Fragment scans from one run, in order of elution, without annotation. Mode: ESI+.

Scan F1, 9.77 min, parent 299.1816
111.0427 , 34
115.0734 , 34
200.9653 , 36
225.1144 , 44
239.0857 , 48
247.1711 , 53
253.1848 , 34
257.0431 , 34
279.0282 , 40
282.8163 , 34
283.1726 , 95
286.0234 , 34
297.1434 , 38
297.1613 , 53
297.1973 , 32
297.2325 , 36
299.1818 , 1000

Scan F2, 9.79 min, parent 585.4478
80.9528 , 72
141.1280 , 38
152.9701 , 25
190.9030 , 50
209.0804 , 28
229.0590 , 26
248.8630 , 34
251.1216 , 35
253.1406 , 28
283.2661 , 44
333.1722 , 32
473.0973 , 26
532.3423 , 28
543.0230 , 32
546.0106 , 28
558.0234 , 31
583.4189 , 38
585.4510 , 1000

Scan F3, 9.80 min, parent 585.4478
90.9756 , 21
123.0408 , 23
132.9828 , 22
140.9712 , 30
235.1313 , 26
236.9873 , 22
247.1255 , 22
253.1055 , 22
260.9094 , 27
283.2592 , 23
299.1736 , 26
321.1354 , 25
353.1506 , 25
543.7496 , 28
558.0062 , 35
583.3466 , 30
583.4758 , 29
585.4496 , 1000

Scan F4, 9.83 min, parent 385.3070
137.0639 , 187
153.1306 , 154
161.0621 , 187
221.0753 , 138
226.9504 , 163
238.9719 , 179
254.1103 , 260
305.7386 , 203
315.1825 , 203
326.9616 , 171
335.8196 , 138
380.8524 , 130
382.9580 , 154
383.1670 , 285
383.2786 , 1000

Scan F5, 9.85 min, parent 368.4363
113.0737 , 513
114.0495 , 568
114.0719 , 919
117.0920 , 811
118.9664 , 973
128.0841 , 892
134.1022 , 757
203.9970 , 459
209.0739 , 541
231.1168 , 622
250.9882 , 459
286.9887 , 432
311.1431 , 513
323.2518 , 487
331.1890 , 568
366.4196 , 1000

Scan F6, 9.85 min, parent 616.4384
243.9392 , 451
245.9345 , 473
246.9212 , 500
254.9271 , 272
267.9436 , 408
269.9362 , 473
274.9292 , 353
287.9490 , 620
289.9435 , 299
309.9547 , 277
311.9496 , 342
331.9582 , 516
393.9711 , 380
455.9879 , 565
475.9942 , 424
477.9881 , 495
540.0012 , 1000
616.4373 , 918

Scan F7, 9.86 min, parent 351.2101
99.0788 , 40
151.0954 , 42
181.0830 , 58
182.9899 , 35
246.9719 , 40
261.0799 , 60
278.9930 , 38
291.1195 , 53
295.2058 , 35
298.9455 , 47
326.1331 , 35
327.8795 , 55
349.1829 , 1000
349.2696 , 42

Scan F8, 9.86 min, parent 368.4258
113.0694 , 83
117.0916 , 35
130.0964 , 35
131.0758 , 28
132.0849 , 43
137.0539 , 29
200.9587 , 24
250.1490 , 27
256.9047 , 31
279.1196 , 40
290.2200 , 29
317.0290 , 25
349.1993 , 52
350.2074 , 41
355.0378 , 38
366.1792 , 28
366.4113 , 44
368.4250 , 1000

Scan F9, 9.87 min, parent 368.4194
114.0574 , 37
118.9743 , 29
123.0409 , 29
130.0956 , 33
131.0807 , 24
140.9964 , 27
158.9551 , 27
165.0515 , 23
194.0632 , 23
198.9795 , 30
203.0520 , 57
209.0755 , 37
210.1298 , 42
235.1264 , 24
351.2205 , 23
351.2747 , 26
366.1836 , 26
368.4234 , 1000

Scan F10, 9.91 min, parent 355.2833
120.9872 , 58
125.0196 , 58
145.1030 , 72
152.9878 , 55
167.0709 , 99
183.0602 , 69
188.0886 , 61
210.0895 , 91
295.0826 , 52
311.3139 , 55
339.2611 , 72
355.2794 , 1000

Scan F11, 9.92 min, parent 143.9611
84.0442 , 51
115.9651 , 37
121.9661 , 1000
131.9681 , 33
132.9684 , 82

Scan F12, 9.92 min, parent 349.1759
96.9205 , 714
145.0995 , 714
184.8894 , 771
245.1038 , 486
333.1981 , 543
336.2740 , 714
347.1445 , 600
347.1739 , 1000
347.2853 , 685

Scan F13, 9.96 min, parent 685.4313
108.0881 , 58
109.0271 , 71
132.9859 , 62
135.0032 , 54
157.1017 , 77
179.0441 , 82
183.0268 , 62
213.1010 , 62
280.8945 , 45
313.1614 , 77
359.2587 , 49
518.2625 , 52
653.0330 , 49
663.1140 , 71
682.4871 , 82
683.3460 , 62
683.4598 , 114
685.4344 , 1000

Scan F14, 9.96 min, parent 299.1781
93.0663 , 710
111.0799 , 871
123.0421 , 548
129.9938 , 677
131.0847 , 1000
211.1250 , 710
212.1652 , 516
225.0775 , 807
241.1419 , 742
253.1816 , 710
255.1541 , 645
256.9044 , 613
265.9196 , 903
283.1718 , 677
297.1289 , 613
297.1649 , 742

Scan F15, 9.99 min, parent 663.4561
102.0653 , 85
159.1096 , 82
217.0927 , 134
297.1299 , 79
309.1269 , 82
327.0808 , 105
383.1562 , 167
439.2075 , 125
440.2185 , 141
495.2679 , 413
496.2459 , 151
497.2414 , 98
551.3331 , 282
552.3318 , 220
578.2692 , 79
607.3986 , 180
661.0756 , 161
663.4602 , 1000

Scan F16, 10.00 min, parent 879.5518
179.9925 , 56
213.1028 , 69
217.1052 , 1000
218.1133 , 188
235.1530 , 79
263.1249 , 69
321.0969 , 61
351.2247 , 58
431.2586 , 74
435.2894 , 79
487.3698 , 63
492.6614 , 84
609.7396 , 102
801.9818 , 74
840.4100 , 86
840.8281 , 58
853.0292 , 66
876.1075 , 114

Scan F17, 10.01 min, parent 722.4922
251.1168 , 42
383.1149 , 33
439.1993 , 80
439.2775 , 35
495.2220 , 59
495.2658 , 78
551.3187 , 68
552.3306 , 47
607.3874 , 76
609.4125 , 37
663.3998 , 38
663.4521 , 149
664.4560 , 75
685.2603 , 37
685.4378 , 1000
685.5189 , 66
686.4366 , 364
719.5069 , 40

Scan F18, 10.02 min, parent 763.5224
101.0718 , 1000
102.0771 , 89
173.0797 , 73
175.1379 , 84
350.2527 , 89
351.2189 , 81
371.2423 , 92
380.7482 , 81
409.9358 , 70
415.9346 , 126
493.6831 , 129
495.2549 , 70
525.3414 , 75
670.4501 , 106
676.1263 , 98
679.4477 , 78
760.7657 , 106
761.4297 , 103

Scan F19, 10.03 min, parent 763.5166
101.0716 , 1000
102.0743 , 249
293.1941 , 84
307.7028 , 84
336.7241 , 81
371.2068 , 78
434.9431 , 101
493.6570 , 106
513.0119 , 104
645.9558 , 81
681.8022 , 73
706.9706 , 84
715.9297 , 84
742.7859 , 87
743.7023 , 92
760.0200 , 120
760.6559 , 81
763.5209 , 87

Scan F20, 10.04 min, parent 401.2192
97.0683 , 49
119.9508 , 34
161.0165 , 35
192.9781 , 40
265.9175 , 35
278.0945 , 37
282.2792 , 38
285.8047 , 40
324.1263 , 35
342.0176 , 45
352.6834 , 216
353.1816 , 40
355.6714 , 40
359.1856 , 44
379.0094 , 41
399.2145 , 45
399.2650 , 89
399.3086 , 1000

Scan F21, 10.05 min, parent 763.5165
101.0413 , 46
101.0704 , 1000
101.0929 , 46
117.0918 , 47
264.2448 , 62
302.2104 , 49
322.2147 , 52
336.7365 , 55
365.9899 , 47
394.7723 , 47
397.3716 , 52
402.4904 , 50
409.2664 , 68
495.2729 , 47
505.3541 , 56
679.4535 , 46
725.1695 , 58
763.5261 , 65

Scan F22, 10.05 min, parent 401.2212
101.0613 , 28
115.9629 , 31
135.0618 , 28
233.0555 , 33
263.0493 , 65
268.9344 , 31
278.0705 , 41
332.9459 , 41
338.0788 , 35
352.6737 , 108
353.6716 , 56
354.1778 , 31
354.6754 , 40
356.1070 , 29
383.2053 , 40
387.0263 , 33
392.3087 , 31
399.3080 , 1000

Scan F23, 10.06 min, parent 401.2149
117.9573 , 48
120.9599 , 30
147.0786 , 29
149.0944 , 28
210.9208 , 34
291.0866 , 23
344.6584 , 30
345.1659 , 31
348.2193 , 24
352.6808 , 110
353.1945 , 48
353.6701 , 58
354.1866 , 63
355.1785 , 36
358.0017 , 25
389.7033 , 34
391.2021 , 24
399.3075 , 1000

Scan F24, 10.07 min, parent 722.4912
74.9377 , 26
327.0708 , 24
383.1433 , 50
439.2090 , 63
495.2653 , 138
496.2661 , 41
551.3265 , 30
607.3885 , 63
663.4594 , 105
664.4518 , 59
685.3387 , 21
685.4371 , 1000
686.4368 , 410
686.5130 , 28
687.4416 , 75
718.5030 , 21

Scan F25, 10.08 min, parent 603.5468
106.9650 , 67
119.9609 , 75
184.0133 , 54
203.0656 , 67
207.0684 , 54
224.0239 , 60
255.1191 , 54
273.0714 , 57
323.1489 , 57
345.2527 , 70
436.8822 , 62
437.2646 , 60
438.2785 , 62
519.2000 , 75
600.3659 , 75
601.0519 , 75
601.2617 , 65
603.5421 , 1000

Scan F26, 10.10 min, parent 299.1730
101.0573 , 600
137.1493 , 800
160.1104 , 486
191.0185 , 572
238.9879 , 543
239.0654 , 457
253.1763 , 686
258.9544 , 743
297.1642 , 486
297.2931 , 1000

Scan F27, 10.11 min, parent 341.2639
109.1015 , 53
114.0867 , 66
140.9000 , 92
165.0537 , 96
171.0654 , 83
219.1061 , 73
223.0956 , 89
228.0014 , 83
274.1819 , 56
339.2355 , 79
339.3438 , 56
341.2683 , 1000

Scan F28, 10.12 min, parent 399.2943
115.9614 , 391
124.0449 , 256
133.0892 , 224
153.9759 , 192
339.9819 , 186
347.9949 , 250
352.6732 , 545
353.6709 , 231
355.9910 , 269
357.9967 , 224
358.9887 , 244
367.9937 , 641
369.2527 , 269
377.0007 , 224
377.9991 , 1000
379.0009 , 584
387.0146 , 205
397.2886 , 423

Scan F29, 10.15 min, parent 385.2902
122.0686 , 52
158.9678 , 60
164.0803 , 49
174.0766 , 65
186.9723 , 65
227.0073 , 60
236.0738 , 52
257.1491 , 60
297.0409 , 55
323.0433 , 52
332.8777 , 60
338.3352 , 76
357.9367 , 55
383.0035 , 57
383.1469 , 52
383.2536 , 96
383.2853 , 102
385.2918 , 1000

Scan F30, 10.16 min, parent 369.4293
93.0708 , 98
113.0694 , 129
131.0837 , 167
137.0603 , 92
204.0567 , 76
204.9717 , 76
239.0865 , 177
252.8520 , 82
271.0898 , 66
273.1053 , 60
289.1797 , 95
300.9697 , 92
303.1272 , 98
323.0529 , 79
334.0533 , 69
350.1986 , 60
367.1960 , 325
369.4286 , 1000

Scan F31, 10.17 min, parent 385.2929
135.0086 , 46
148.9836 , 50
179.0678 , 57
207.0010 , 46
213.0820 , 59
217.9211 , 46
217.9653 , 50
248.1258 , 50
304.9232 , 35
311.0594 , 46
329.1407 , 33
338.3405 , 70
383.1259 , 48
383.1713 , 55
383.2050 , 67
383.2506 , 122
383.2817 , 113
385.2906 , 1000

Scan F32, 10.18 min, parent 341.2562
153.0592 , 381
165.0135 , 500
219.1254 , 500
285.0010 , 548
293.9855 , 1000
299.9955 , 857
300.2122 , 571
339.1839 , 571
339.2648 , 762

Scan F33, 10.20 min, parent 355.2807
103.0765 , 54
134.1107 , 40
147.0765 , 48
174.9892 , 40
203.0205 , 32
209.8688 , 48
221.1037 , 65
312.9112 , 32
326.2201 , 44
353.2072 , 38
353.2667 , 153
353.3510 , 67
355.2826 , 1000

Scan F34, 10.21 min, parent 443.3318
190.9692 , 41
197.0791 , 53
203.0535 , 56
209.0739 , 37
242.0007 , 37
274.1461 , 49
277.1353 , 51
285.1262 , 37
293.1446 , 39
309.1236 , 39
353.0591 , 42
401.0044 , 54
413.9766 , 46
440.2354 , 54
441.1708 , 58
441.2963 , 81
441.4121 , 58
443.3347 , 1000

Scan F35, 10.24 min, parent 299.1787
89.0600 , 1000
141.9809 , 625
149.0970 , 719
172.9774 , 531
179.1038 , 531
185.0319 , 844
217.9566 , 594
225.0611 , 812
237.1488 , 594
243.9537 , 500
253.1834 , 531
256.9971 , 687
258.1252 , 531
262.1509 , 594

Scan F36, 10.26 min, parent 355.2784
125.0152 , 37
129.0096 , 37
129.9829 , 39
137.0065 , 41
186.0869 , 57
186.8871 , 39
190.8870 , 50
213.0065 , 42
235.0924 , 35
249.1100 , 29
297.0222 , 31
307.0653 , 35
314.9112 , 46
319.2171 , 48
353.1915 , 33
353.2392 , 37
353.3503 , 123
355.2825 , 1000

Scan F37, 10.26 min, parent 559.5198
118.9589 , 60
137.0562 , 64
261.1238 , 52
279.1163 , 55
282.2790 , 119
301.0968 , 50
306.9027 , 50
329.0192 , 55
355.0101 , 62
393.2863 , 62
450.8399 , 48
501.3589 , 69
515.6819 , 74
519.0225 , 52
541.3008 , 55
556.4684 , 48
557.3671 , 79
559.5193 , 1000

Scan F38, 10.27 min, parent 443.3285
107.9642 , 36
135.0039 , 33
154.9218 , 41
182.0675 , 34
190.9017 , 31
193.1161 , 40
230.0589 , 38
245.9913 , 36
253.1333 , 36
333.7598 , 67
377.1902 , 38
389.7062 , 67
398.9839 , 33
418.0057 , 33
441.1858 , 33
441.3142 , 117
441.3515 , 40
443.3337 , 1000

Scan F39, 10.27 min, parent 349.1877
172.9863 , 36
215.0799 , 36
223.0170 , 42
291.1544 , 40
320.9132 , 49
333.1959 , 36
347.1429 , 45
347.1918 , 71
349.1858 , 1000

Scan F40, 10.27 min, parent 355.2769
129.9821 , 240
182.0909 , 405
217.1071 , 240
268.9307 , 215
274.0102 , 253
281.1017 , 291
295.1391 , 215
311.9995 , 316
313.9891 , 278
331.1709 , 215
331.9825 , 215
338.7917 , 304
353.0873 , 494
353.1356 , 582
353.1974 , 329
353.2303 , 240
353.2672 , 1000
353.3528 , 253

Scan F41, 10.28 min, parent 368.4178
79.0545 , 625
101.0713 , 725
131.0866 , 425
135.0002 , 600
175.0358 , 575
198.8627 , 475
207.8903 , 500
233.0728 , 825
235.0520 , 625
263.0886 , 600
299.1710 , 1000
326.1069 , 500
328.9972 , 475
330.0404 , 625
352.2256 , 500
366.4193 , 475

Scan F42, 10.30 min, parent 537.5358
123.0377 , 70
217.1104 , 70
225.1122 , 70
281.2971 , 127
282.2780 , 1000
283.2830 , 268
299.3070 , 132
366.9996 , 121
415.3642 , 65
421.1713 , 73
426.8001 , 73
467.0266 , 70
467.2790 , 85
488.7734 , 70
497.0228 , 79
534.3494 , 85
535.3110 , 101
537.5434 , 667

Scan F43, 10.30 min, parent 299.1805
129.9864 , 81
165.0160 , 146
181.1236 , 108
184.8872 , 65
221.1183 , 74
241.0922 , 56
297.1214 , 50
299.1839 , 1000

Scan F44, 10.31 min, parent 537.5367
132.9637 , 85
190.9181 , 155
195.1239 , 109
203.0523 , 88
223.0913 , 91
235.1030 , 106
251.0863 , 100
281.2904 , 225
282.2787 , 1000
283.2802 , 368
294.0283 , 100
299.3026 , 128
300.3166 , 225
405.1662 , 79
481.2070 , 79
504.3404 , 109
535.2858 , 79
537.5390 , 942

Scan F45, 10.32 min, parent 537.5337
173.0797 , 43
273.1002 , 45
279.1222 , 52
281.2955 , 166
282.2805 , 1000
283.2823 , 336
285.1138 , 54
299.3079 , 315
301.3222 , 47
318.7990 , 54
405.9176 , 67
412.2632 , 45
488.8688 , 54
489.8047 , 76
535.0952 , 50
535.3625 , 43
535.8298 , 45
537.5376 , 967

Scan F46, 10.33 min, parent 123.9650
83.0564 , 341
97.0761 , 376
122.0829 , 282
123.9632 , 1000

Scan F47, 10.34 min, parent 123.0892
121.9678 , 99
122.0696 , 136
122.0989 , 122
123.0889 , 1000

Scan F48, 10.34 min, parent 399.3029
115.9627 , 25
116.9739 , 42
155.0466 , 31
207.1161 , 28
217.1077 , 28
226.9474 , 27
227.9370 , 33
246.9281 , 37
284.9846 , 26
285.9378 , 26
307.1118 , 31
329.2213 , 26
337.2164 , 32
368.0017 , 28
377.9961 , 53
397.2966 , 116
397.3437 , 35
399.3083 , 1000

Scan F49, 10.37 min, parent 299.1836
184.8932 , 35
245.1309 , 42
253.1760 , 107
256.1168 , 53
283.1799 , 46
284.1354 , 37
296.0053 , 37
297.1728 , 50
299.1848 , 1000

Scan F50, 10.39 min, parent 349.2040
147.0081 , 316
189.0095 , 404
197.0928 , 316
203.0359 , 404
229.0688 , 421
249.0116 , 281
249.1479 , 298
279.1633 , 333
302.9951 , 579
317.8055 , 474
320.1165 , 509
333.2050 , 316
347.1764 , 1000
347.2161 , 825

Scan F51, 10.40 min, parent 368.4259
80.9458 , 15
129.9859 , 23
173.0824 , 22
181.0883 , 22
189.9889 , 22
194.0861 , 19
196.9706 , 23
211.1068 , 15
233.1058 , 15
245.2340 , 16
281.1740 , 20
294.1765 , 20
303.1336 , 18
335.2930 , 20
340.1030 , 17
366.2004 , 27
366.4157 , 16
368.4255 , 1000

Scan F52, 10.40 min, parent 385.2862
87.0418 , 61
101.0723 , 58
132.9879 , 55
173.1106 , 61
179.0636 , 64
195.0535 , 72
223.0945 , 64
231.0296 , 64
251.1215 , 81
317.2062 , 118
326.7440 , 55
380.0988 , 64
383.2874 , 90
385.2909 , 1000

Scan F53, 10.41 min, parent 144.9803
103.9402 , 21
115.9613 , 22
118.9692 , 29
121.9653 , 1000
130.9512 , 22
131.9656 , 102
133.9514 , 21
143.0838 , 21
144.9818 , 360

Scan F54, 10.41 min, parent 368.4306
113.0743 , 20
123.0394 , 22
131.0818 , 22
137.0507 , 23
183.0606 , 20
204.9033 , 27
240.1368 , 20
283.1062 , 19
307.1517 , 20
307.1891 , 27
309.3329 , 20
327.0043 , 21
366.1941 , 26
368.4256 , 1000

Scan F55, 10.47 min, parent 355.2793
115.9613 , 43
118.0590 , 67
126.0643 , 52
137.0568 , 47
185.0142 , 43
229.0526 , 54
229.1298 , 38
286.9863 , 54
289.1304 , 61
291.8443 , 47
307.1419 , 38
312.9844 , 54
331.9952 , 47
332.8701 , 36
353.2592 , 40
353.2873 , 36
353.3574 , 126
355.2818 , 1000

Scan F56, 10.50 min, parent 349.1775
128.9566 , 724
132.9854 , 621
151.1008 , 621
178.9964 , 655
180.0767 , 621
181.0782 , 1000
192.9964 , 586
213.0067 , 724
280.9583 , 724
306.9160 , 586
309.0770 , 828
335.1805 , 586
347.1623 , 621
347.1869 , 586
